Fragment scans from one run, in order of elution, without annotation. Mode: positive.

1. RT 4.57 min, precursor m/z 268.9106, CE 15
strong (>30%): 248.1628 246.9007 233.0956 230.9623 209.2140 173.9326 173.9194 171.8546 169.8549 164.0919 163.0376 132.9054 129.0353 125.9887

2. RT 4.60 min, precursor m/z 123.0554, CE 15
strong (>30%): 66.9786

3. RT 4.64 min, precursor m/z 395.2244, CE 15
strong (>30%): 318.0250 293.8217 293.1802 279.7928 251.8290 249.8323 248.0931 214.0634 205.1004 193.0629 170.9926 170.9139 149.0730 106.9139

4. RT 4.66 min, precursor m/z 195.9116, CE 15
strong (>30%): 188.9552 170.0988 156.9639 154.9052 143.0693 140.9590 140.9551 138.9511 136.9280 132.9057 127.0075 121.1016 113.9631 72.9385

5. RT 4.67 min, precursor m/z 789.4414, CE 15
strong (>30%): 789.4419
weak (<5%): 782.1573 773.8943 759.8400 757.0411 745.0176 730.6188 692.8163 660.3047 659.2725 591.9127 494.7940 490.1234 121.1360

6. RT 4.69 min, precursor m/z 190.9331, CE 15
strong (>30%): 178.0661 175.0745 171.2028 157.8772 156.8814 143.9385 135.0436 130.9840 117.0648 66.9509
medium (5-30%): 133.9108 128.9415 105.9512 95.8915

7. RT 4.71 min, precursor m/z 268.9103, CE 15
strong (>30%): 242.2217 230.8945 216.8919 208.8869 208.8735 192.8686 188.9300 157.8915 149.9094 148.9162 145.9145 137.0662
medium (5-30%): 183.1458 140.8714

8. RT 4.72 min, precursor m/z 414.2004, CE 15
strong (>30%): 406.9846 355.8073 339.8274 338.7637 267.3061 265.8681 233.0708
medium (5-30%): 414.1944 392.1881 348.2670 316.3150 249.8389 216.1212 115.9748

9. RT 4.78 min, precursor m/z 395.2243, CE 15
strong (>30%): 380.1224 351.8523 340.6700 337.1562 326.6849 294.7953 290.0753 265.8751 251.8676 249.8384 232.8412 198.9817 172.9479 123.1015

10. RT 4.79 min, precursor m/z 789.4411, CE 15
strong (>30%): 789.4445 789.4304
weak (<5%): 772.8809 740.6834 740.4150 726.3948 667.7920 621.1352 598.2806 577.5339 406.2433 393.2716 331.8050 311.1868

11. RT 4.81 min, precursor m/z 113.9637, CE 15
strong (>30%): 80.0893

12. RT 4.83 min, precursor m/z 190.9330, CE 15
strong (>30%): 185.1679 166.9619 147.0920 143.1685 135.0445 134.0010 129.8483 122.9686 119.0776 113.0837 110.8867 107.0486 104.0592 71.9553

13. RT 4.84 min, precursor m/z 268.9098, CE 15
strong (>30%): 227.0649 217.1284 201.8580 189.9499 186.0181 166.9310 162.9899 157.8941 157.8766 155.8582 150.9091 148.9235 147.0889 139.8615

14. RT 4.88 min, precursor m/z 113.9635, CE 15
strong (>30%): 109.1194 102.9554 90.8820 74.0490 73.0376 71.1031 63.0155 61.0237
medium (5-30%): 92.0966 87.0189 66.9977

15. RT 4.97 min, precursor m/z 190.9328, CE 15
strong (>30%): 177.1990 153.0240 150.9143 148.9848 135.0420 132.9064 123.9363 121.9514 112.9559 66.8903

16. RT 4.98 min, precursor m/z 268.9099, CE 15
strong (>30%): 229.0318 228.8926 228.8598 210.8755 184.8983 177.0335 159.0959 148.9182 146.0697 145.9151 123.9941 123.9766 111.8670 95.9647

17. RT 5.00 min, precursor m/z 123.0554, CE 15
strong (>30%): 123.0535 109.0433 76.9232

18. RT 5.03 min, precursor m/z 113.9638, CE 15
strong (>30%): 81.4780 75.4680 60.2284 58.7697

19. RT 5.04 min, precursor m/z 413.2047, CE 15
strong (>30%): 397.9603 361.0037 358.1344 319.2031 314.8524 314.2653 311.8376 302.1437 279.0816 267.8497 253.0504 167.9149 140.9657 125.0154

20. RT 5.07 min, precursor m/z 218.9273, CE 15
strong (>30%): 209.8718 163.0339 143.0718 136.9330 120.9559 118.9226
medium (5-30%): 159.0738 151.0406 150.9127 145.9473 142.0733 136.9280 134.0666 115.0539

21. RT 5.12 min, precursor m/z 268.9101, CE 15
strong (>30%): 229.8494 228.8860 210.8748 208.9633 208.9039 205.9213 180.9200 166.9327 160.8826 154.9685 150.9153 148.9261 141.9635 132.9063

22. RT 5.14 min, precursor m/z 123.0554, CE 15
strong (>30%): 123.0571 108.0513 80.0479

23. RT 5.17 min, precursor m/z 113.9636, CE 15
strong (>30%): 85.9832 82.9286 73.0089

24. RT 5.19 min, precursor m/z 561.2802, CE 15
strong (>30%): 561.2822 485.3255 431.2246 411.1717 399.8164 324.1733 217.0480 191.0645 163.0335
medium (5-30%): 499.2421 415.1479 262.1521 233.0684 192.0680

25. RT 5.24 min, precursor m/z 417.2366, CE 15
strong (>30%): 396.6996 320.2317 251.2117 249.8367 248.8241 243.2280 227.8061 217.9138 162.9366 161.1375 157.8918 127.0624 89.0581 59.0763

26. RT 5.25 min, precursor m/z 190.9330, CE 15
strong (>30%): 160.1114 147.9475 143.8596 134.9029 114.9616 77.0020

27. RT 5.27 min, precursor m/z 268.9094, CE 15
strong (>30%): 242.1081 212.8778 210.8807 209.8758 190.1131 185.9252 184.1175 180.9186 172.8629 158.8831 150.9171 148.9232 132.9015 130.9088

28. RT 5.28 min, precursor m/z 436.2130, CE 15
strong (>30%): 396.7335 363.1546 341.9930 336.7749 334.7874 322.8131 305.7707 262.8340 259.1682 259.0256 239.9411 191.8559 185.1021 175.0849

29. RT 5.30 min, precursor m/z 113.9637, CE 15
strong (>30%): 69.3661

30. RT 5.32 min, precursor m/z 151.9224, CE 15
strong (>30%): 136.0366 113.9982 113.9659 112.9711 72.9374

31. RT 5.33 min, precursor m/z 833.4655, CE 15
strong (>30%): 833.4668
weak (<5%): 773.6492 760.4993 757.5876 757.4703 756.0948 744.6676 718.0568 707.9227 666.0745 593.8537 510.8459 487.9958 86.0964

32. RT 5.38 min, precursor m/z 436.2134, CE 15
strong (>30%): 416.6869 367.2881 343.6560 339.2819 332.2499 311.0822 304.2688 292.7851 282.7664 280.8255 233.0694 172.1168 154.0746 72.9349

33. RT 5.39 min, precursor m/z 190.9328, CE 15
strong (>30%): 132.9018 107.0497
medium (5-30%): 152.0605 135.1354 135.0414 132.9066

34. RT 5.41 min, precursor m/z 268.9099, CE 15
strong (>30%): 241.1442 234.9545 214.0078 210.8810 189.9410 173.8700 166.9334 155.8617 132.9058
medium (5-30%): 266.8304 198.8323 185.9295 109.9680 98.9875

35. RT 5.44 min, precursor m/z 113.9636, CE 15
strong (>30%): 71.1542

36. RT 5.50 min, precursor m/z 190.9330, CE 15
strong (>30%): 150.9179 135.0450 122.9703 110.9642 107.0484 62.9898
medium (5-30%): 189.0686 136.0838 132.9073 131.0847 118.9432 113.9637 98.0217 72.9355

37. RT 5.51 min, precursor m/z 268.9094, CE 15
strong (>30%): 254.1019 214.8633 209.8757 207.8671 207.0818 199.8692 175.1491 173.8658 173.0776 168.1132 165.0273 134.9008 116.9163 98.9633

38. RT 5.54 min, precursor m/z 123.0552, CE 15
strong (>30%): 79.0368

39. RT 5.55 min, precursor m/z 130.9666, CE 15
strong (>30%): 112.9538 90.0476 85.6892

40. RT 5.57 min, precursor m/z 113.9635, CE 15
strong (>30%): 98.0855 93.0003 88.0923 86.0833 59.0053 56.0412

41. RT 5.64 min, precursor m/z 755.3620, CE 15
strong (>30%): 738.6975 631.3298 556.1846 536.8275 451.7024 426.8434 374.4430 323.6813 258.3183 253.1689 251.7454 221.0750 184.0757 84.0427

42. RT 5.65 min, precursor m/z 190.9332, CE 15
strong (>30%): 190.9314 135.0468 135.0419 133.9033 132.9039 130.0665 128.0625 122.9707 107.0480 99.0248
medium (5-30%): 170.9088 165.0676 134.8942 105.0699

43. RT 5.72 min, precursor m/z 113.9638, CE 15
strong (>30%): 83.3718

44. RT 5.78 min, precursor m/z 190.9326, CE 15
strong (>30%): 172.1211 167.9234 150.9140 135.0445 118.9209 111.9687 109.9589 107.0503
medium (5-30%): 133.9030 132.9035

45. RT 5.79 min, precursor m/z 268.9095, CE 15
strong (>30%): 231.0654 223.1461 219.8738 203.8282 193.9169 188.0923 186.8845 184.1833 182.9373 168.9514 166.9379 161.8842 158.0967 110.9528

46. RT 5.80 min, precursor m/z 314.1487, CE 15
strong (>30%): 251.9060 250.9728 215.8210 212.8882 209.1358 208.8901 204.9648 193.2116 165.0453 163.0301 155.0840 136.0888 134.1045 116.9640

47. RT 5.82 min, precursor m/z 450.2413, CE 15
strong (>30%): 450.2414
weak (<5%): 421.1519 253.8443

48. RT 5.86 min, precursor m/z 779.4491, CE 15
strong (>30%): 709.6345 680.9647 267.1518 184.0776 184.0715 86.0959
medium (5-30%): 705.7501 696.3873 643.5884 417.2072 408.2177 379.2255 291.1780 110.0718

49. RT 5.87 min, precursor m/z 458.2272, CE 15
strong (>30%): 409.9853 361.7433 335.2271 311.8148 293.0505 285.1784 285.0801 284.8003 269.9646 252.1831 241.8784 235.1472 104.1078 99.0461

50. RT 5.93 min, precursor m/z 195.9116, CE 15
strong (>30%): 166.0707 113.9660 113.9623 108.9574 98.0430 83.0838 72.9375
medium (5-30%): 171.1037 138.9648 107.0848 96.9998

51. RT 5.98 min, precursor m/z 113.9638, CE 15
strong (>30%): 84.8594 84.7818

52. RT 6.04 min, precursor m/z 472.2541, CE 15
strong (>30%): 472.2540
weak (<5%): 459.8353 424.9967 370.1179 364.3293 333.9736 308.1529 294.1800 290.1387 185.9775 154.9498 136.1247 124.8788 117.0899

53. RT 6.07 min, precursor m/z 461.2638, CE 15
strong (>30%): 418.2654 400.1620 373.7844 339.1579 319.2459 262.1148 242.1911 223.1489 205.9106 203.2435 184.1274 145.1064 143.0824 129.0675

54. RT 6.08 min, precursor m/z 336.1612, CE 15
strong (>30%): 320.0086 248.1090 235.8725 209.9440 209.8711 199.0725 189.0596 169.0129 145.0173 142.9641 125.9383 123.9929 119.9207 115.0643

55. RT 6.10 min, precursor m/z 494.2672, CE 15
strong (>30%): 494.2670
weak (<5%): 494.2972

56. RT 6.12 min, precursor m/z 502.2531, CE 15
strong (>30%): 502.2577
medium (5-30%): 459.2330 454.7712 410.2109 366.8390 357.2608 264.8712 221.1365 216.0931 197.1321 189.0451 164.0374 159.1153 145.0419

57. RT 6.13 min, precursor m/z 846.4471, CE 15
strong (>30%): 844.5975 841.8069 822.4392 821.4545 821.1976 813.2321 808.6089 798.2126 794.8264 787.0081 707.7797 704.6265 694.3284 184.0726

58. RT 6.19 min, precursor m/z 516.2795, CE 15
strong (>30%): 516.2797

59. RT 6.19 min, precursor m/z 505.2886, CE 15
strong (>30%): 497.7826 487.2335 465.2170 442.2886 428.2282 425.2915 394.2301 334.7711 321.2089 189.0750 136.0916 133.0864 89.0583 69.0712

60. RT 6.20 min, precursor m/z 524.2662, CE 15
strong (>30%): 524.2627 509.2875 494.2376 430.2325 427.1572 412.0377 393.2142 381.2366 341.3115 341.3029 298.0860 287.1420 211.1507 207.1156

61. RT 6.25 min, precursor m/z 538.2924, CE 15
strong (>30%): 538.2921
weak (<5%): 426.7095 295.9564 291.0224 204.0298 135.1663 130.9388 92.9253 82.0256 80.9462 76.9923 50.0070

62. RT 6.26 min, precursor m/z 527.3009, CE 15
strong (>30%): 502.7879 480.7429 445.9295 431.6502 402.7352 397.8207 369.9457 351.2400 333.2230 317.8610 258.8460 146.0266 133.0831 97.0515

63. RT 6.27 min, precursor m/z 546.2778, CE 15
strong (>30%): 546.2817
medium (5-30%): 519.7629 519.2477 507.2722 496.7545 478.2509 474.0262 437.1922 403.2514 243.1224 176.8894 126.0220 123.0454 89.0614

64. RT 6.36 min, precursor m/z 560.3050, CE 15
strong (>30%): 560.3092 551.7454 460.6880 448.2479
medium (5-30%): 555.2419 509.9147 453.0946 434.4413 388.0017 338.8976 161.1312 143.9909 133.0740 105.0647

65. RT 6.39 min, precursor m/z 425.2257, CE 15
strong (>30%): 425.2270 295.3663 249.0928 199.9381 158.8919 131.1583 124.0117 81.0229 73.8770 69.0577 63.0416 53.0517 52.0395 52.0323

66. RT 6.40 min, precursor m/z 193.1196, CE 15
strong (>30%): 191.0847 182.1102 180.0956 180.0898 178.0777 168.0849 152.0576 151.0540 137.0711 135.0470 119.0632 107.0500 68.0585 67.9349

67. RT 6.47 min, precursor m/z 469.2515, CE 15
strong (>30%): 469.2559 469.2455 110.0974 91.0556
medium (5-30%): 446.1606 407.3891 254.1518 197.1012 195.1156 193.1265 167.0381 132.9622 101.0220 73.0289

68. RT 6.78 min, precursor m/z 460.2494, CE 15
strong (>30%): 460.2484 337.2514 335.2352 317.2250 235.1476 209.1313 199.1476 185.1315 169.1006 157.1014 143.0853 126.0222
medium (5-30%): 225.1633 211.1488

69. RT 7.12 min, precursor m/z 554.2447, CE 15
strong (>30%): 554.2432 536.2335 500.2114
medium (5-30%): 537.2410 519.2274 518.2217 501.2143
weak (<5%): 538.2278 537.2293 520.2220 502.2187 502.1974 429.2334 411.2274

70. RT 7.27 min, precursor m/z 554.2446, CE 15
strong (>30%): 554.2438 536.2326 500.2117
medium (5-30%): 537.2374 518.2230 518.2123 501.2095
weak (<5%): 538.2352 519.2242 502.2133 501.2210 482.1981 429.2336 411.2317

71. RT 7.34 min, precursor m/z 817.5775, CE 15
strong (>30%): 560.2599 184.0730
medium (5-30%): 561.2618 551.1929 539.2777 538.2808 538.2654 520.2648 516.1809 503.2579 500.2070 462.2692 462.2564 395.2526

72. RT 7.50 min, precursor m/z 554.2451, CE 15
strong (>30%): 554.2428 536.2335 500.2119
medium (5-30%): 537.2342 519.2245 518.2230 501.2171
weak (<5%): 519.2375 502.2121 501.2008 429.2416 411.2260 246.0122 120.0807

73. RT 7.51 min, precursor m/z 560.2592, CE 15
strong (>30%): 560.2599
weak (<5%): 543.2544 542.2480 518.2173 184.0701

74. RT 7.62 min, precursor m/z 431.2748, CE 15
strong (>30%): 431.2748
weak (<5%): 413.3050 145.1004

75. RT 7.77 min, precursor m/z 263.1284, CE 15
strong (>30%): 263.1265 247.0986 238.1748 230.1452 196.0370 187.1430 128.0600 118.9203
medium (5-30%): 193.0143 189.0712 184.8840 180.0907 119.0869 105.0694

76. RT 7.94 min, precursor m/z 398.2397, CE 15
strong (>30%): 398.2396
weak (<5%): 359.4282 358.0398 324.7028 311.2803 297.2136 245.9662 218.1531 198.1511 197.1321 184.0703 173.0943 159.1153 132.9374

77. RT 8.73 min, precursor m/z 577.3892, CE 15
strong (>30%): 577.3896
weak (<5%): 184.0723

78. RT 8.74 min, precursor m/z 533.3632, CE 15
strong (>30%): 533.3634

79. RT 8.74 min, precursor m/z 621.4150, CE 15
strong (>30%): 621.4153
weak (<5%): 525.3661 523.3497 443.2549 443.2466 361.2709 283.0161 261.1280

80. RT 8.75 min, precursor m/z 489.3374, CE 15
strong (>30%): 489.3376

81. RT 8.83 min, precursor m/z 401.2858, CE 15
strong (>30%): 401.2839
medium (5-30%): 165.0485
weak (<5%): 365.1606 301.1420 269.1552 229.1824 184.0710 172.9871 159.1149 133.0656 122.9746 95.0846 86.0946 79.0538

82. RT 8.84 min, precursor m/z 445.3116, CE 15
strong (>30%): 445.3117
medium (5-30%): 165.0479
weak (<5%): 427.2801 341.2919 299.1684 241.8375 184.0748 179.9646 177.1298 166.0511 165.0924 143.0850 132.0677 107.0722

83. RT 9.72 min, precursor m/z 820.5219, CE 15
strong (>30%): 820.5213 761.4476 184.0735
medium (5-30%): 763.4547 762.4576 762.4414 185.0769 124.9992 86.0964
weak (<5%): 804.5509 782.5793 638.4578 637.4461 599.4941

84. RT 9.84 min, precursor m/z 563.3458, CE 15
strong (>30%): 563.3481 504.2477 425.3206 310.3069 184.0769
medium (5-30%): 489.2095 395.6809 385.2713 333.1434 124.9992 121.0999 109.1036 85.0272 81.0704

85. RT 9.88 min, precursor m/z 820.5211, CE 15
strong (>30%): 820.5214 761.4465 184.0736
medium (5-30%): 763.4536 762.4504 638.4519 86.0973
weak (<5%): 764.4673 764.4550 763.4374 762.4722 637.4559 185.0778 125.0005

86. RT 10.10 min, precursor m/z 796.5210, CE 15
strong (>30%): 796.5197 737.4483
medium (5-30%): 739.4520 738.4556 184.0738 184.0699
weak (<5%): 784.5706 739.4673 738.4281 655.5468 575.4984 162.9557 124.9986 86.0962

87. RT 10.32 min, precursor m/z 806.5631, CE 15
strong (>30%): 806.5627 623.4969
medium (5-30%): 749.5099 749.4961 748.4943 747.4995 747.4865 625.5120 624.5063 624.4947 602.5224 601.5160 184.0731 146.9814

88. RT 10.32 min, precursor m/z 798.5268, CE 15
strong (>30%): 798.5365 798.5217 739.4532 738.4509
medium (5-30%): 796.5199 740.4520 739.4368 737.4480 184.0726 162.9573 86.0966
weak (<5%): 615.4707 614.4679 576.5013

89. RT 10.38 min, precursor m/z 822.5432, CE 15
strong (>30%): 822.5336 184.0730
medium (5-30%): 819.6329 766.4783 765.4698 764.5283 764.4833 764.4601 763.4819 763.4575 337.2715 314.2517 185.0776 125.0000

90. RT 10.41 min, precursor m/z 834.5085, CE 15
strong (>30%): 834.5104
medium (5-30%): 776.5251 651.5346 184.0729
weak (<5%): 777.4755 749.4570 652.5257 650.5248 643.7552 632.5733 629.6105 565.3911 565.3801 146.9841

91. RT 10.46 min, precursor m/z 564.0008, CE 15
strong (>30%): 485.3507 447.2929 431.2268 356.1091 218.1121 87.0471

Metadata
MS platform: Waters SYNAPT G2-S
